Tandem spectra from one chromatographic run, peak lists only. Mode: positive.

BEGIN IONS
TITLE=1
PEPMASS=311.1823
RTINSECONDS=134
98.097 1
118.060 1
124.078 2
126.110 1
136.062 1
137.065 1
148.084 2
165.061 2
170.033 1
176.123 1
180.082 1
203.051 2
204.095 2
209.133 2
217.112 1
218.124 1
247.059 1
257.092 2
263.117 2
263.160 4
264.085 2
264.124 2
266.101 2
266.154 1
267.188 2
277.115 1
282.159 2
282.182 2
285.134 1
289.111 1
293.164 5
300.697 1
309.090 4
309.177 3
309.221 2
311.182 100
END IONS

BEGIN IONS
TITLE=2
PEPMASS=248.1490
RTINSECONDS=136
95.048 32
111.046 33
115.098 30
118.085 100
121.064 36
124.070 35
134.036 28
139.080 31
139.108 29
142.088 27
143.899 29
147.043 61
160.131 39
166.979 28
175.065 31
181.083 30
185.113 28
194.120 34
205.961 37
206.096 28
211.128 72
212.084 34
212.174 28
217.102 35
220.090 27
221.150 37
229.075 36
229.108 35
229.140 54
229.202 52
230.130 39
235.075 58
239.031 28
239.086 32
242.200 34
243.032 28
END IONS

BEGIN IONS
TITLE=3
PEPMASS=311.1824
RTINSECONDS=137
86.099 18
99.118 9
100.042 9
122.056 11
123.042 13
141.087 11
144.082 11
156.078 18
163.000 9
171.080 12
177.018 9
189.050 10
192.065 8
194.125 9
202.090 9
205.086 10
206.085 11
207.108 9
234.020 10
239.972 9
240.055 9
243.079 10
247.091 10
250.113 12
251.086 9
255.138 10
264.126 13
264.165 10
278.082 9
292.118 9
292.164 12
293.121 14
294.176 14
309.132 32
309.178 54
311.182 100
END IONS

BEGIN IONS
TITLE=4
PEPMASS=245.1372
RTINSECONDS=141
84.082 9
86.097 19
99.042 12
111.078 8
115.051 8
121.100 100
122.063 10
133.065 10
136.123 8
147.082 8
147.126 10
149.096 24
159.110 11
160.059 9
163.109 14
166.997 9
167.106 22
178.790 9
180.107 18
181.121 14
182.124 8
186.103 9
189.094 13
191.103 39
199.047 10
208.101 9
209.109 28
211.131 13
221.106 10
223.089 14
224.069 11
227.125 69
228.101 10
229.144 9
235.126 10
235.154 12
END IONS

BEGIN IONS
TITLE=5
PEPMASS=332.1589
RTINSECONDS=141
121.064 18
123.042 33
149.057 49
156.090 10
162.053 18
173.070 19
175.092 12
183.118 20
191.073 12
192.098 20
195.111 17
196.988 10
221.117 12
241.118 11
243.152 15
259.052 10
261.157 11
276.113 12
285.104 19
286.152 17
286.189 12
295.095 25
302.137 13
303.082 11
307.092 10
313.109 20
313.666 10
314.153 48
315.156 13
315.197 13
321.175 12
330.095 10
330.127 14
330.172 13
330.218 11
332.159 100
END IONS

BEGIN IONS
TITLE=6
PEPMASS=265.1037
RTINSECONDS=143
81.031 3
84.071 3
86.095 7
99.078 3
110.043 3
111.052 6
112.111 4
121.059 4
127.013 3
132.087 3
137.132 3
146.971 3
147.112 3
153.066 3
156.090 3
159.005 5
159.100 3
161.134 3
165.074 3
173.143 4
179.106 4
186.094 3
192.110 4
201.123 4
203.117 5
213.097 4
215.096 3
220.128 3
236.089 3
241.095 5
246.152 4
250.027 3
252.100 4
263.092 3
263.147 3
265.103 100
END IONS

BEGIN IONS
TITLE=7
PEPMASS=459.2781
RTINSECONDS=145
84.081 8
86.100 12
89.061 29
116.061 6
133.087 33
149.071 8
150.058 6
177.109 16
207.117 7
211.127 10
213.120 5
216.100 6
216.128 6
221.142 6
229.154 7
243.103 5
283.136 5
305.268 6
327.200 6
333.080 6
376.084 6
380.115 6
415.258 8
416.258 6
438.189 6
441.180 8
441.224 7
442.150 7
454.812 6
456.699 7
457.125 8
457.165 10
457.214 7
457.253 9
457.315 10
459.283 100
END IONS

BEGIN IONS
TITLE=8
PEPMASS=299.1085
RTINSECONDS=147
84.084 5
86.097 6
109.032 8
116.073 8
121.090 6
123.089 6
127.039 17
130.086 11
131.072 6
133.036 8
143.084 7
148.110 5
152.070 7
156.094 5
157.055 12
175.108 5
183.087 9
185.059 6
209.031 9
218.126 7
220.099 6
229.124 6
241.069 6
251.003 5
253.093 8
253.125 6
255.076 6
262.119 6
268.070 9
269.110 7
271.091 6
279.081 7
295.079 6
297.129 12
297.190 17
299.108 100
END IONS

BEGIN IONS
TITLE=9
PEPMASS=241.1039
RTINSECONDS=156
81.068 4
84.083 3
94.074 3
105.068 4
118.086 4
123.044 5
126.055 7
144.078 5
146.022 3
148.092 4
156.069 4
164.072 7
167.138 3
176.147 6
177.130 3
180.109 4
192.064 5
195.073 3
196.089 4
198.110 3
201.090 4
203.128 3
204.144 5
205.102 3
209.099 3
210.156 3
211.070 3
215.140 3
218.059 3
223.133 5
226.081 3
230.086 5
231.111 3
235.144 3
238.064 3
241.106 100
END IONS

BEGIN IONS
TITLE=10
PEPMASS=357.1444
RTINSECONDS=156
85.031 5
86.098 6
116.044 7
116.069 11
121.062 6
123.042 7
153.094 7
156.081 12
183.078 10
185.057 5
186.115 10
200.089 6
210.093 6
217.118 5
231.176 8
237.068 5
243.125 6
255.167 6
271.124 8
283.089 6
301.178 6
311.188 6
319.152 6
320.119 8
321.171 6
323.178 6
336.106 7
337.196 12
338.107 10
339.113 6
340.212 6
349.153 6
355.080 6
355.163 11
355.215 9
357.144 100
END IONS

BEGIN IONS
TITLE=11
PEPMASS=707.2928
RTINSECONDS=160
192.062 14
198.077 12
227.111 17
252.104 14
299.107 13
310.104 13
328.127 13
329.103 18
331.118 16
342.058 15
372.138 13
423.149 14
435.176 12
450.165 21
456.149 13
458.041 17
463.185 76
464.186 29
517.231 15
534.226 16
562.261 12
573.229 13
580.186 18
580.230 32
581.173 19
584.760 13
618.240 14
679.299 18
704.170 13
704.236 19
704.279 16
704.343 23
704.729 13
705.299 24
705.349 32
707.290 100
END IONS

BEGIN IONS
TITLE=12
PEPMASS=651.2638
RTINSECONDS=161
115.052 6
116.069 5
138.086 5
140.068 5
170.020 5
180.107 5
182.051 5
206.118 7
213.122 12
243.115 4
245.113 5
258.116 8
261.123 18
285.125 5
286.100 6
303.135 22
321.144 100
322.144 28
323.157 8
327.102 6
337.141 5
341.200 5
342.133 5
345.174 7
380.164 6
449.202 5
513.199 5
571.272 4
614.705 5
630.209 6
631.335 6
633.241 7
648.298 10
649.232 6
649.261 6
649.312 7
END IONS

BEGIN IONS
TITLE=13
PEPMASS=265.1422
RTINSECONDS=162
79.053 21
81.069 11
95.046 15
105.043 11
107.080 16
109.067 22
119.085 25
127.110 12
133.063 15
135.081 16
136.116 12
144.095 27
147.116 19
159.080 21
165.137 17
173.129 12
174.134 12
175.115 15
186.045 12
188.060 17
193.082 16
198.093 12
203.074 15
203.109 16
204.106 12
205.091 19
211.113 17
229.139 12
232.070 12
240.096 13
241.090 19
243.100 14
247.133 17
248.148 16
261.776 16
265.145 100
END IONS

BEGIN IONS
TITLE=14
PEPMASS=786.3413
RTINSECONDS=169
86.101 15
136.075 92
146.059 44
159.088 14
188.070 18
189.075 15
191.082 15
205.102 30
206.098 21
245.131 29
253.138 17
255.077 16
265.120 21
273.122 78
290.157 19
301.122 32
306.140 58
337.084 18
341.104 21
402.159 23
405.195 16
412.285 18
481.214 20
546.120 17
582.253 33
583.252 16
606.251 23
607.255 21
627.081 16
665.215 16
783.198 19
783.273 20
784.261 17
784.336 22
784.402 21
786.336 100
END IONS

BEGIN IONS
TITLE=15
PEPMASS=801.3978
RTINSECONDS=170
166.082 7
195.078 10
213.125 8
220.945 10
240.132 18
241.139 9
276.140 9
284.175 8
304.132 9
305.136 10
308.099 8
339.165 8
339.197 23
348.132 8
354.215 8
375.206 11
400.105 10
403.154 10
403.200 37
439.102 8
442.206 8
458.155 11
481.207 9
507.168 9
525.273 15
561.281 19
562.301 12
589.241 12
589.282 43
590.291 26
731.794 8
737.395 9
784.254 9
797.422 10
798.399 7
801.396 100
END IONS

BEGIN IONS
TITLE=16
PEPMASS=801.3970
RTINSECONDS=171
84.081 16
134.097 11
136.074 11
171.093 17
213.122 19
240.136 19
247.137 13
283.173 16
292.122 9
304.137 32
305.145 10
313.123 12
317.113 9
337.141 9
339.201 41
361.086 10
375.204 34
382.142 9
399.191 16
403.197 50
434.167 17
435.145 12
460.654 9
466.198 9
475.712 9
497.250 13
497.295 15
525.275 20
561.279 38
574.243 9
580.225 12
589.275 40
590.281 30
689.154 13
798.255 11
801.397 100
END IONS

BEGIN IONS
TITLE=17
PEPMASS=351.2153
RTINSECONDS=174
116.073 17
124.044 17
130.066 18
133.102 22
134.096 18
136.065 18
145.100 21
147.077 18
149.098 24
152.097 16
163.111 19
189.136 16
200.066 20
209.128 20
243.149 18
246.105 18
251.181 24
253.195 20
269.188 34
271.171 27
272.174 19
295.186 30
297.186 33
316.195 24
332.046 21
333.156 27
333.204 36
334.211 33
335.184 54
336.186 33
343.166 20
349.170 33
349.220 40
349.245 59
349.284 22
351.218 100
END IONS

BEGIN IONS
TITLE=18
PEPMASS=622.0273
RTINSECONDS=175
106.047 5
130.086 5
163.039 5
174.127 5
191.090 5
198.078 5
245.935 5
248.979 5
252.070 6
255.105 5
266.922 6
272.055 6
279.080 6
289.946 5
316.095 6
318.099 18
323.162 7
416.131 5
443.181 7
443.216 5
468.201 6
477.991 9
497.239 5
509.102 5
540.005 8
562.234 6
589.616 6
601.190 6
602.329 5
604.306 7
605.229 6
613.267 5
619.251 6
619.291 9
620.263 11
622.029 100
END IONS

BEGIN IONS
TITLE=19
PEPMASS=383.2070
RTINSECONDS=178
84.045 19
109.105 22
121.032 17
133.067 17
135.114 20
149.088 22
161.133 18
165.083 24
165.124 18
176.069 19
181.012 31
199.110 23
201.120 17
207.005 17
207.972 20
209.069 20
255.139 18
259.133 92
260.130 53
269.113 20
278.159 25
284.029 21
307.075 18
311.198 19
321.152 20
322.081 19
334.926 22
347.222 19
365.101 28
365.165 18
366.140 18
366.271 21
367.218 20
381.190 41
381.240 37
383.207 100
END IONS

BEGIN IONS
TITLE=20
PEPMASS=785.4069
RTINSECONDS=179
132.085 77
152.057 11
180.066 10
189.062 11
214.120 17
253.067 10
272.056 11
288.138 26
289.136 13
333.129 10
342.140 10
353.897 10
361.125 11
366.094 12
373.174 10
387.115 12
387.204 23
388.201 11
399.200 11
401.228 15
401.287 10
451.150 10
465.224 13
474.135 12
536.217 10
546.222 10
573.288 36
574.287 16
575.094 11
575.291 15
597.207 10
609.702 13
623.172 11
782.311 12
782.351 18
785.396 100
END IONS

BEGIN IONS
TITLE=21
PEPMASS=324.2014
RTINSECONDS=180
94.067 4
109.068 5
113.059 100
114.062 7
127.041 4
130.059 4
131.078 5
148.073 5
150.088 5
153.070 4
168.056 4
173.085 5
184.069 5
185.131 5
188.061 6
218.084 5
237.159 5
246.063 4
261.789 7
270.082 5
277.115 5
278.203 4
283.747 5
287.150 6
291.103 6
301.176 4
305.108 6
306.137 5
306.201 7
307.171 32
307.225 4
308.178 6
309.170 6
315.699 5
322.156 8
END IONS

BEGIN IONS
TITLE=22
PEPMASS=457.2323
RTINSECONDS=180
120.083 9
126.093 16
127.093 8
141.109 7
144.104 20
147.048 10
150.056 19
184.068 24
189.109 9
206.117 70
217.122 8
227.171 10
230.141 7
241.090 9
244.133 8
253.192 7
268.083 7
291.170 11
292.155 14
293.169 7
297.216 8
300.078 8
309.181 32
329.017 7
357.094 7
366.138 8
375.092 8
394.233 9
409.149 8
411.217 16
421.164 7
454.280 8
455.139 12
455.233 16
455.271 8
457.231 100
END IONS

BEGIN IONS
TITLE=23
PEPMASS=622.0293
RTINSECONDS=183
120.079 6
137.946 5
138.093 6
142.083 4
163.057 4
184.966 4
190.078 4
226.091 4
243.076 4
285.169 4
292.110 4
303.131 5
307.146 4
316.226 4
320.122 4
353.096 5
353.174 6
371.966 5
413.804 4
421.173 4
436.222 5
450.101 4
474.209 4
475.994 6
488.274 5
540.000 9
601.225 4
603.289 4
609.108 4
617.271 5
619.132 4
619.177 4
619.277 6
620.236 7
620.281 6
622.028 100
END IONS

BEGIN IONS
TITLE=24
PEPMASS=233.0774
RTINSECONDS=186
110.072 16
127.076 13
129.065 8
144.961 9
145.099 7
146.091 10
155.107 11
156.051 7
166.080 9
175.104 9
179.123 10
179.143 7
182.012 15
185.036 8
186.093 13
187.145 17
192.123 11
193.065 5
196.113 8
196.171 8
199.115 12
202.128 12
211.135 5
213.765 11
215.119 10
221.067 5
233.077 100
END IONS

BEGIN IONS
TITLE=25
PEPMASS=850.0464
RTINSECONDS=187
111.043 6
133.063 6
182.075 5
200.106 4
204.084 9
243.019 4
246.927 5
257.105 7
278.099 5
296.110 6
315.089 4
327.135 4
405.196 5
406.166 6
413.167 4
424.136 4
431.945 5
433.103 4
503.222 4
533.749 5
543.950 5
563.965 11
603.153 4
655.966 4
675.982 16
676.989 7
677.980 5
680.359 4
723.297 4
771.434 4
808.001 100
809.011 16
809.996 4
833.206 7
848.372 4
850.053 26
END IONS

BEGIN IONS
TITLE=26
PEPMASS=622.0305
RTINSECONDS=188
126.094 8
152.063 7
183.088 5
190.106 6
228.145 6
245.123 5
248.116 5
268.079 5
271.150 5
286.936 5
289.939 7
296.187 5
320.104 10
329.121 5
329.958 6
331.938 5
375.144 6
385.122 5
387.151 7
445.197 10
456.004 5
457.985 6
476.292 5
519.767 5
526.158 5
540.004 14
570.708 5
580.240 5
587.309 6
591.189 5
603.246 5
614.825 5
619.202 9
619.303 8
620.291 13
622.031 100
END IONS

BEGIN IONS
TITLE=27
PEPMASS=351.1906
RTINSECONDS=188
117.037 1
124.076 9
125.077 1
131.084 2
136.075 21
137.043 4
138.047 1
152.052 1
157.123 1
159.118 2
164.069 48
165.071 2
168.125 1
180.081 1
182.081 100
183.085 9
185.133 1
199.147 1
204.065 1
219.111 1
225.141 1
258.201 2
273.120 1
295.230 3
297.218 1
303.194 2
305.147 3
313.232 2
317.216 1
320.178 1
333.190 1
333.244 2
342.193 1
349.173 2
349.204 4
351.188 4
END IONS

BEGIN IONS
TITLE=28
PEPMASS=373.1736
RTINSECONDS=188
123.115 4
126.021 4
132.105 4
135.037 4
138.049 5
143.086 3
155.107 3
156.076 5
160.065 5
163.075 7
167.075 3
171.080 3
172.065 3
173.068 3
174.017 4
175.087 5
190.089 4
204.063 14
206.039 7
213.139 4
219.170 4
223.102 5
225.089 6
228.109 6
251.970 5
257.115 4
271.184 3
283.107 4
292.058 4
299.058 5
326.169 4
354.677 5
371.135 5
371.180 11
371.233 8
373.176 100
END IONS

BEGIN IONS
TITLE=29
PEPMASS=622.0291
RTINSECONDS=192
139.073 7
156.101 7
169.096 7
181.121 6
188.091 6
189.107 7
190.131 6
209.082 8
214.111 6
247.937 6
263.111 9
267.119 7
267.942 7
285.119 8
307.152 7
309.140 8
317.096 6
323.990 6
350.699 6
375.156 6
376.161 7
379.183 7
391.982 9
422.174 6
464.214 6
477.995 15
488.165 6
570.680 8
600.662 7
607.338 6
618.901 7
619.236 11
619.298 7
620.211 10
620.324 21
622.026 100
END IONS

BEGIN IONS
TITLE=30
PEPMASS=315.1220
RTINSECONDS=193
79.055 10
84.080 13
107.049 39
116.123 14
121.063 15
123.044 26
133.065 33
134.063 25
145.067 14
148.074 49
149.058 100
150.065 20
151.034 12
151.076 14
161.060 26
166.088 38
194.078 48
209.132 11
215.085 11
216.111 12
218.078 11
233.098 10
251.074 15
264.074 10
269.112 17
279.067 14
279.099 50
294.202 12
296.155 12
297.099 15
297.277 11
298.112 21
306.070 13
306.198 11
313.187 10
315.122 61
END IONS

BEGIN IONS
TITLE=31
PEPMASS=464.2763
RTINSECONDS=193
104.051 45
110.074 43
129.071 28
150.057 99
151.064 21
152.056 24
156.077 62
182.085 20
189.154 19
231.071 20
255.176 24
256.069 22
285.187 31
293.148 23
293.267 20
294.157 82
295.163 27
337.183 49
338.179 52
366.226 20
369.085 23
400.296 22
405.730 23
412.672 21
418.194 22
426.147 25
430.213 22
444.220 27
447.247 28
449.226 20
458.147 20
461.197 26
461.270 23
462.222 45
462.288 76
464.279 100
END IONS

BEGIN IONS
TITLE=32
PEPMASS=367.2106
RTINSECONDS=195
107.087 9
121.107 7
134.110 7
135.083 10
147.077 7
165.078 7
169.102 11
177.053 8
177.128 9
181.080 8
181.120 8
182.102 8
237.096 8
253.107 8
258.203 7
277.209 7
280.235 9
283.140 9
285.195 7
287.106 7
293.207 9
303.209 8
309.037 7
312.219 8
329.194 9
334.172 9
339.695 7
347.188 17
348.187 7
348.262 8
351.236 14
352.173 7
353.195 8
365.150 8
365.198 14
367.210 100
END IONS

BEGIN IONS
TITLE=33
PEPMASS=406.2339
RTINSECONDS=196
101.074 9
112.114 20
152.107 9
166.080 10
169.128 13
170.134 12
173.891 8
181.092 9
189.054 9
203.109 8
212.112 11
213.159 97
233.105 8
241.153 100
242.159 19
250.008 9
309.225 8
311.198 9
313.100 16
317.035 8
329.223 8
343.160 14
360.125 10
360.169 10
362.219 13
369.236 8
371.246 14
373.132 11
374.248 14
386.254 8
387.149 9
391.232 10
392.220 8
404.175 12
404.214 13
406.236 65
END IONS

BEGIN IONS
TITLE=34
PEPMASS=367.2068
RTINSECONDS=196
86.095 8
98.062 6
131.088 5
137.046 8
142.163 5
145.101 5
156.098 5
166.079 6
178.064 6
215.055 5
227.083 5
229.155 7
232.112 5
246.072 5
247.150 6
267.049 5
273.108 6
277.136 5
277.808 5
279.224 5
285.184 5
287.115 5
303.163 6
308.033 5
314.184 5
329.209 7
331.191 5
331.246 7
332.875 6
348.149 5
350.202 8
365.141 7
365.189 16
365.243 6
365.663 7
367.208 100
END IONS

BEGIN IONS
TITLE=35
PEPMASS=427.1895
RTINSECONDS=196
118.084 8
121.064 29
127.113 9
142.085 17
147.044 9
149.074 25
162.091 9
170.100 9
185.080 13
195.110 10
196.174 8
197.063 8
199.103 13
220.102 24
231.010 9
285.118 8
297.128 100
298.119 15
304.169 8
307.057 9
353.124 9
357.204 11
369.193 12
370.288 11
380.213 8
383.170 8
388.128 8
407.169 9
408.192 9
409.114 9
409.182 30
415.176 8
424.281 11
425.167 17
425.204 11
425.267 26
END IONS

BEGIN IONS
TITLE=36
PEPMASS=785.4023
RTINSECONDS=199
132.082 53
152.107 12
172.872 12
180.062 15
181.049 11
213.121 22
227.085 14
241.138 11
260.139 11
265.131 11
289.134 14
333.119 14
337.131 11
350.145 12
387.203 60
388.163 11
388.211 16
401.214 16
466.247 14
472.243 12
478.236 11
529.286 14
535.146 14
573.282 31
574.296 14
587.221 11
641.803 15
670.348 22
686.719 14
699.836 11
741.641 14
782.334 12
782.400 14
783.260 16
783.349 14
785.396 100
END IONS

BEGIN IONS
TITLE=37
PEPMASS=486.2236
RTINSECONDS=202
135.045 6
138.091 27
140.075 5
156.074 6
168.065 8
170.095 5
171.116 5
175.114 5
180.102 5
182.081 24
185.115 5
213.102 5
218.077 5
226.088 5
244.095 7
268.097 5
271.113 5
285.190 6
286.103 8
289.118 7
304.118 5
327.228 5
345.144 37
346.142 9
349.093 6
349.139 100
350.139 16
361.152 5
466.269 6
466.295 5
467.164 5
469.140 5
483.274 6
484.220 9
484.299 34
484.358 6
END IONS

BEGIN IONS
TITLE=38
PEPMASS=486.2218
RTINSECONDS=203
93.073 8
95.086 8
114.062 8
124.077 8
138.090 16
139.094 13
143.087 9
150.058 10
156.077 23
168.064 29
182.081 11
188.105 8
204.182 8
261.125 8
286.106 8
288.118 11
289.114 10
296.103 7
297.102 11
299.060 8
311.169 7
345.148 43
349.139 100
350.144 10
366.116 8
378.158 7
438.313 7
447.324 7
449.324 8
450.197 10
471.306 7
483.249 9
484.205 7
484.253 20
484.302 59
486.222 35
END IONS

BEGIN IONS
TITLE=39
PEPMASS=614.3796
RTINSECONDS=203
123.047 12
146.160 9
149.059 14
172.037 11
198.140 9
209.125 9
213.123 9
225.120 12
229.157 9
231.080 10
254.088 8
307.242 12
315.174 9
317.219 8
345.166 9
356.168 10
375.210 8
400.094 9
410.307 24
428.259 8
428.322 10
452.205 11
467.247 17
500.298 11
516.417 50
517.408 26
531.710 11
534.373 23
534.426 100
535.432 27
536.428 14
611.020 9
611.280 9
611.336 26
612.194 9
614.383 70
END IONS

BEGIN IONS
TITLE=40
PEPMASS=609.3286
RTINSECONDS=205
157.100 15
164.067 25
178.084 20
183.094 18
256.124 29
256.166 15
270.121 18
281.145 22
299.136 30
330.146 22
331.167 53
339.120 17
344.178 47
349.201 18
359.120 26
359.156 87
360.189 31
361.172 18
410.305 20
456.242 30
466.235 67
467.240 65
468.247 40
472.203 16
482.235 16
483.233 19
485.260 56
534.431 21
590.275 15
590.303 18
591.312 100
592.315 30
606.113 16
606.301 30
607.315 43
609.331 82
END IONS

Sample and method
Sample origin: Mus musculus
MS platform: Bruker impact HD (Q-TOF)
Preparation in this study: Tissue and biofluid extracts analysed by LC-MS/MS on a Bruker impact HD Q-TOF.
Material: feces
Treatment: saline (vehicle control)
Time: embryonic day 17.5
Data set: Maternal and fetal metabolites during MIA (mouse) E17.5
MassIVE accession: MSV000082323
